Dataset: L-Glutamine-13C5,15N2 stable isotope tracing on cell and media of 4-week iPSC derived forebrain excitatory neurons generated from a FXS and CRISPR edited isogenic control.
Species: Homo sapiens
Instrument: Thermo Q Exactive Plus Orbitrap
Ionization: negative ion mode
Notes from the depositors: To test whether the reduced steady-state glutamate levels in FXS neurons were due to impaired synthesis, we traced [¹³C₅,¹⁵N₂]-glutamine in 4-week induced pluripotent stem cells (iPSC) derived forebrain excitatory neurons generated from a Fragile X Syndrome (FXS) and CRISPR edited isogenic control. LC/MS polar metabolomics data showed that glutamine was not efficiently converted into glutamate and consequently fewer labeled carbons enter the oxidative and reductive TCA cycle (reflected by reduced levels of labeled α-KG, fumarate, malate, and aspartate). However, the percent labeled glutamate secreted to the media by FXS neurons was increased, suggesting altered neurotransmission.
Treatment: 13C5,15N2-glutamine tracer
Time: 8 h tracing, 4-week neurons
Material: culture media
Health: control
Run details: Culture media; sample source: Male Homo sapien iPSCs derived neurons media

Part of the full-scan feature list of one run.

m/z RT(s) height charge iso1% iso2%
122.043 491 8.9e4 - - -
172.062 493 7.2e5 - - -
108.019 493 6.7e5 - - -
189.077 493 6.7e5 - - -
93.008 493 5.9e5 - - -
173.046 493 5.7e5 - - -
187.062 493 5.5e5 - - -
149.046 493 5.5e5 - - -
146.071 493 5.4e5 - - -
160.051 493 4.7e5 - - -
173.082 493 4.3e5 - - -
119.024 493 4.2e5 - - -
134.071 493 4.0e5 - - -
190.073 493 3.8e5 - - -
214.073 493 3.8e5 - - -
150.030 493 3.4e5 - - -
201.078 493 3.3e5 - - -
135.055 493 3.3e5 - - -
123.019 493 3.2e5 - - -
183.067 493 3.1e5 - - -
328.059 493 3.1e5 - - -
174.032 493 3.0e5 - - -
174.066 493 3.0e5 - - -
139.050 493 2.7e5 - - -
120.019 493 2.6e5 - - -
203.093 493 2.5e5 - - -
117.020 493 2.4e5 - - -
161.082 493 2.3e5 - - -
205.073 493 2.3e5 - - -
151.050 493 2.2e5 - - -
135.067 493 2.2e5 - - -
199.073 493 2.0e5 - - -
162.078 493 1.9e5 - - -
152.001 493 1.9e5 - - -
103.034 493 1.9e5 - - -
191.093 493 1.7e5 - - -
107.037 493 1.6e5 - - -
126.030 493 1.5e5 - - -
253.084 493 1.4e5 - - -
104.024 493 1.4e5 - - -
176.082 493 1.3e5 - - -
143.045 493 1.3e5 - - -
251.105 493 1.2e5 - - -
230.068 493 1.2e5 - - -
201.089 493 1.1e5 - - -
556.165 493 9.8e4 - - -
212.057 493 9.7e4 - - -
264.100 493 9.5e4 - - -
96.044 493 8.5e4 - - -
268.095 493 8.5e4 - - -
242.069 493 8.2e4 - - -
335.139 493 1.7e5 - - -
117.055 494 1.3e5 - - -
129.038 496 6.5e5 - - -
104.034 496 5.5e5 - - -
174.030 496 4.3e5 - - -
516.158 496 1.3e5 1 21 -
106.068 497 6.6e5 - - -
112.039 497 5.8e5 - - -
115.002 497 5.4e5 - - -
135.019 497 1.6e5 - - -
240.100 497 8.1e4 - - -
99.044 498 5.9e5 - - -
163.051 498 2.8e5 - - -
213.185 498 1.0e5 - - -
72.008 498 1.0e5 - - -
130.035 500 3.3e5 - - -
310.090 500 2.1e5 - - -
150.058 501 3.9e5 - - -
136.042 501 2.5e5 - - -
174.025 501 1.5e5 - - -
104.061 503 4.8e5 - - -
261.073 503 4.1e5 - - -
308.073 503 3.5e5 - - -
151.055 503 2.4e5 - - -
97.028 503 9.5e4 - - -
333.076 503 8.8e4 - - -
315.081 503 8.2e4 - - -
131.038 504 2.5e5 - - -
152.534 504 2.2e5 - - -
168.027 504 1.7e5 - - -
98.966 504 1.1e5 - - -
102.018 504 8.5e4 - - -
310.084 506 7.5e5 - - -
136.042 506 5.4e5 - - -
174.055 506 3.7e5 - - -
272.089 506 2.7e5 - - -
174.016 506 2.0e5 - - -
313.088 506 1.9e5 - - -
71.012 506 1.6e5 - - -
105.037 506 1.2e5 - - -
277.106 506 8.3e4 - - -
130.041 507 7.5e5 - - -
131.053 507 7.2e5 - - -
107.035 507 7.0e5 - - -
129.091 507 3.2e5 - - -
309.080 507 2.6e5 - - -
118.040 507 2.4e5 - - -
157.051 507 1.7e5 - - -
147.067 507 1.1e5 - - -
